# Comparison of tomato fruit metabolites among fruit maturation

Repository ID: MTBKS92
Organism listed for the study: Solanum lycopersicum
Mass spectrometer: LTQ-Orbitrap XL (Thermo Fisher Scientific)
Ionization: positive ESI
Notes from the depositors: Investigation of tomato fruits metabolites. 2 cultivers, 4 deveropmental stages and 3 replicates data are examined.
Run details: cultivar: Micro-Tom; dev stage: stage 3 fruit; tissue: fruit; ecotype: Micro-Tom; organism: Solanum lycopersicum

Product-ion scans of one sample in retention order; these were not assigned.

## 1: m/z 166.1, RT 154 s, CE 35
165.6 ... 1000

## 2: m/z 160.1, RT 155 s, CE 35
142.9 ... 1000

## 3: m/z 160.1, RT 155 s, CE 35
158.0 ... 1000

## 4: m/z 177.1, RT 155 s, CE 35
176.5 ... 1000

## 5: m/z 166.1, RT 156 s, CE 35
165.6 ... 1000

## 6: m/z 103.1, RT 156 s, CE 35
102.5 ... 1000; 103.6 ... 129

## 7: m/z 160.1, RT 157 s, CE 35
159.6 ... 1000

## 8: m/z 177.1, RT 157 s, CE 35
134.8 ... 1000

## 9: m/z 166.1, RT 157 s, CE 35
165.6 ... 1000

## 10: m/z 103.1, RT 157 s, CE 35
102.5 ... 1000; 103.5 ... 98

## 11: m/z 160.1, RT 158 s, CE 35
159.6 ... 1000

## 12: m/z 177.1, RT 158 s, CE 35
176.5 ... 1000

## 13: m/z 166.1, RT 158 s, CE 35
165.6 ... 1000

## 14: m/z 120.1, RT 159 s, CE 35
119.6 ... 1000; 120.5 ... 269

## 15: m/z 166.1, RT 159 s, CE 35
165.6 ... 1000

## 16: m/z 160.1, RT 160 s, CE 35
159.6 ... 1000

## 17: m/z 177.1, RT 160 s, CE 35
176.6 ... 1000

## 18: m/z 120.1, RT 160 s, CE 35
119.6 ... 1000; 120.5 ... 208

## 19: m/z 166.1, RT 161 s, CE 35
165.6 ... 1000

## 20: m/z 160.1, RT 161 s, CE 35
159.6 ... 1000

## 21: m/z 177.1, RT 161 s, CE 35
174.8 ... 1000

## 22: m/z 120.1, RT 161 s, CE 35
119.6 ... 1000; 120.5 ... 170

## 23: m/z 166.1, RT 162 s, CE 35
155.9 ... 1000

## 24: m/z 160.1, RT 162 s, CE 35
159.6 ... 1000

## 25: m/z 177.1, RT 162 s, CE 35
169.1 ... 349; 174.9 ... 1000

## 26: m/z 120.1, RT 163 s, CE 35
119.6 ... 1000; 120.5 ... 166

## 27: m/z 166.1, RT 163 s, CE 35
165.6 ... 1000

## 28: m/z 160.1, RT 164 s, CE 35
159.6 ... 1000

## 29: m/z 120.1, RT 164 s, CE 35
119.6 ... 1000

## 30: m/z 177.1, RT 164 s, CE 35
176.6 ... 1000

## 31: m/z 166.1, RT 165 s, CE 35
165.6 ... 1000

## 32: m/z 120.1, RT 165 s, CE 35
119.6 ... 1000; 120.5 ... 140

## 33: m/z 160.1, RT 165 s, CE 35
159.7 ... 1000

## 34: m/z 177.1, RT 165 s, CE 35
158.9 ... 1000

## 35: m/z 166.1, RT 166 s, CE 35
165.6 ... 1000

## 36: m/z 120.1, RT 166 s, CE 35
119.6 ... 1000; 120.5 ... 116

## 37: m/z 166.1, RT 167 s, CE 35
148.7 ... 454; 158.8 ... 1000

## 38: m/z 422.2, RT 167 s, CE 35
242.5 ... 128; 289.6 ... 130; 294.6 ... 1000; 311.8 ... 68; 404.3 ... 206

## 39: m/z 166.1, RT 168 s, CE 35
165.5 ... 1000

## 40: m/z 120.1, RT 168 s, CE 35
119.6 ... 1000; 120.6 ... 66

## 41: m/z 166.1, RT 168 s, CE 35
125.6 ... 1000; 148.5 ... 233

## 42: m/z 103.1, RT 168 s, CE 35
81.1 ... 5; 103.5 ... 1000

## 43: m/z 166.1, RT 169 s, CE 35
165.6 ... 1000

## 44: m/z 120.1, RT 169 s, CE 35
119.6 ... 1000; 120.6 ... 161

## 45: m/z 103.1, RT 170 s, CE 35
90.0 ... 2; 103.5 ... 1000

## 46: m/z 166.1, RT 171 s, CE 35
165.5 ... 1000

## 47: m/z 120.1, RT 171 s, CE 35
119.6 ... 1000; 120.5 ... 140

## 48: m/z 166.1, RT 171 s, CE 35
120.7 ... 838; 148.7 ... 1000; 156.6 ... 712

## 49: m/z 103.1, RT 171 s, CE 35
102.5 ... 1000; 103.6 ... 81

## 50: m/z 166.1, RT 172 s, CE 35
165.6 ... 1000

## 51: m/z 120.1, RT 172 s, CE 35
119.6 ... 1000; 120.5 ... 233

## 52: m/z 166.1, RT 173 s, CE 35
158.8 ... 1000

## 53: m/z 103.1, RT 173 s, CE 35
102.5 ... 1000; 103.5 ... 91

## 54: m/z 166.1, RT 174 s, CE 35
165.6 ... 1000

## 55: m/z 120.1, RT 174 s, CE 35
119.6 ... 1000; 120.6 ... 397

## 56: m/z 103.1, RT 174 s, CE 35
102.5 ... 1000

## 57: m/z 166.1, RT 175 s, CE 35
113.7 ... 493; 156.6 ... 1000

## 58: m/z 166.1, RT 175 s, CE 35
165.6 ... 1000

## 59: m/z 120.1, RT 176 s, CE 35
119.5 ... 1000

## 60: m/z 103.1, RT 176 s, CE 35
102.5 ... 1000; 103.6 ... 263

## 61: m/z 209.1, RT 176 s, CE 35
191.9 ... 805; 192.8 ... 1000

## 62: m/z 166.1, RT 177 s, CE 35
165.6 ... 1000

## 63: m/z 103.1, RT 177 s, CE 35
102.5 ... 1000; 103.6 ... 257

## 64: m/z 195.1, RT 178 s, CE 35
185.8 ... 1000

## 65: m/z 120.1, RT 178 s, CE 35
119.6 ... 1000; 120.6 ... 874

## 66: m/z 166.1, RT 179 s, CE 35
165.6 ... 1000

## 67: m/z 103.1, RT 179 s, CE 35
102.5 ... 1000

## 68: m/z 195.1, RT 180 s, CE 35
106.9 ... 1; 148.9 ... 1; 152.8 ... 1; 194.7 ... 1000

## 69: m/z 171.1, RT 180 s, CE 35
96.9 ... 409; 169.0 ... 1000

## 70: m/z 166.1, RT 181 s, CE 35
165.7 ... 1000

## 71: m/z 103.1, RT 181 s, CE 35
102.5 ... 1000

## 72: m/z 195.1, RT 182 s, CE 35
194.6 ... 1000

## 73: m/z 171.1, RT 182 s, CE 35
152.0 ... 218; 168.9 ... 1000

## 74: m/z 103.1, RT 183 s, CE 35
102.5 ... 1000; 103.6 ... 326

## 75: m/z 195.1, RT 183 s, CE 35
158.9 ... 519; 180.8 ... 1000

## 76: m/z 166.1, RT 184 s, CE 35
165.6 ... 1000

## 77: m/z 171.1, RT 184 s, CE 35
158.1 ... 1000

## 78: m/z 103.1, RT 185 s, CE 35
102.6 ... 1000; 103.5 ... 332

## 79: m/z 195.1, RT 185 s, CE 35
194.6 ... 1000

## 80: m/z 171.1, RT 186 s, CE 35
170.7 ... 1000; 171.6 ... 19

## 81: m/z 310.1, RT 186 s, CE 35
130.4 ... 317; 273.7 ... 32; 292.4 ... 1000; 310.5 ... 818

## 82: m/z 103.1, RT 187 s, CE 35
102.5 ... 1000

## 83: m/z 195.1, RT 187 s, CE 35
166.0 ... 1000

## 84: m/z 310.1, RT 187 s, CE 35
130.5 ... 352; 291.2 ... 65; 292.3 ... 1000

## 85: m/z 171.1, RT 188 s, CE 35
148.1 ... 1000

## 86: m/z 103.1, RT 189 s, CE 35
102.5 ... 1000; 103.5 ... 330

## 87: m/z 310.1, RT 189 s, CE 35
112.6 ... 182; 130.5 ... 423; 273.9 ... 63; 291.7 ... 253; 292.4 ... 1000

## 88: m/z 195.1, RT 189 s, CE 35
194.6 ... 1000

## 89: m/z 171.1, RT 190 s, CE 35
152.9 ... 1000

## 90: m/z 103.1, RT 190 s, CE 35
102.6 ... 1000; 103.5 ... 229

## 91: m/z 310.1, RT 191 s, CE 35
129.9 ... 52; 130.5 ... 337; 290.8 ... 48; 292.5 ... 1000

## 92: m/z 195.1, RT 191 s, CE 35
194.6 ... 1000

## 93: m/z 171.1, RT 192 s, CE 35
147.1 ... 407; 148.2 ... 1000; 152.9 ... 688

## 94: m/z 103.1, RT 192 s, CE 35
102.5 ... 1000; 103.6 ... 208

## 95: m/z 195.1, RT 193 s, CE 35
186.8 ... 1000

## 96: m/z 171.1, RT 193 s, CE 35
170.7 ... 1000

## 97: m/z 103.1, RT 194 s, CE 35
102.5 ... 1000; 103.6 ... 171

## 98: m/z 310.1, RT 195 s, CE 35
130.5 ... 465; 273.9 ... 34; 290.0 ... 30; 290.9 ... 36; 291.7 ... 316
292.5 ... 1000

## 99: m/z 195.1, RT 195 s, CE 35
194.6 ... 1000

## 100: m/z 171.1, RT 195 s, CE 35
170.6 ... 1000; 171.6 ... 27

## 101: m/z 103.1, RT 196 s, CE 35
102.5 ... 1000; 103.6 ... 245

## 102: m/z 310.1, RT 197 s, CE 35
112.6 ... 147; 130.4 ... 408; 274.5 ... 130; 291.5 ... 144; 292.3 ... 1000

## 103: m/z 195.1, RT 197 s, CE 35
194.6 ... 1000

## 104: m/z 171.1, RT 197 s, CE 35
169.0 ... 1000

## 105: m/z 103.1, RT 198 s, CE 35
102.5 ... 1000; 103.6 ... 372

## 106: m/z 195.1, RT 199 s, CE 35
194.6 ... 1000

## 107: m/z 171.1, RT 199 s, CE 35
153.1 ... 1000

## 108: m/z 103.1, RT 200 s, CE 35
102.6 ... 1000; 103.5 ... 369

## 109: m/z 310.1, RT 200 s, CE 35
130.4 ... 460; 291.7 ... 190; 292.5 ... 1000

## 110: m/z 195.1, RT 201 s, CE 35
176.9 ... 1000

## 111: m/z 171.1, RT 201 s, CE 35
170.6 ... 1000; 171.6 ... 30

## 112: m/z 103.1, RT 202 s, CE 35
102.5 ... 1000; 103.6 ... 180

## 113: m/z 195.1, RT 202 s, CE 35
150.8 ... 1000

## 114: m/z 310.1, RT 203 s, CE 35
130.5 ... 315; 292.4 ... 1000

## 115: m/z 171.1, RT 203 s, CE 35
170.6 ... 1000; 171.6 ... 40

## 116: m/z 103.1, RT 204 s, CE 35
102.5 ... 1000; 103.6 ... 216

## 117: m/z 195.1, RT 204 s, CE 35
194.6 ... 1000

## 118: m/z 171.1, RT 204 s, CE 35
124.9 ... 1000; 129.9 ... 694
